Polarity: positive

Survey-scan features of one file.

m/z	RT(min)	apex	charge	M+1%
444.379	1.62	1.4e5	-	-
81.392	1.62	1.4e5	-	-
818.639	1.62	1.4e5	-	-
393.186	1.62	1.2e5	-	-
421.317	1.62	1.2e5	-	-
692.523	1.62	1.0e5	-	-
389.111	1.62	1.0e5	-	-
223.063	1.62	9.4e4	-	-
572.334	1.62	9.2e4	-	-
190.107	1.62	8.1e4	-	-
125.090	1.62	5.2e4	-	-
679.509	1.64	1.6e5	-	-
776.641	1.64	1.6e5	-	-
78.285	1.64	1.4e5	-	-
299.161	1.64	1.3e5	-	-
417.336	1.64	9.8e4	-	-
383.217	1.64	7.5e4	-	-
163.075	1.67	2.2e5	-	-
676.547	1.67	1.6e5	-	-
265.196	1.67	1.5e5	-	-
343.187	1.67	1.4e5	-	-
290.123	1.67	6.4e4	-	-
398.341	1.69	2.0e5	-	-
239.128	1.69	1.2e5	-	-
101.071	1.69	7.4e4	-	-
802.665	1.69	6.7e4	-	-
568.340	1.69	6.1e4	-	-
296.131	1.72	2.7e5	-	-
362.758	1.72	1.8e5	-	-
689.557	1.72	1.6e5	-	-
101.060	1.72	1.3e5	-	-
192.138	1.72	1.0e5	-	-
147.055	1.72	8.9e4	-	-
816.579	1.72	7.7e4	-	-
200.164	1.72	7.1e4	-	-
546.355	1.72	6.4e4	-	-
522.355	1.74	3.6e5	1	31
238.092	1.74	3.4e5	-	-
463.364	1.74	2.4e5	1	31
485.358	1.74	2.3e5	-	-
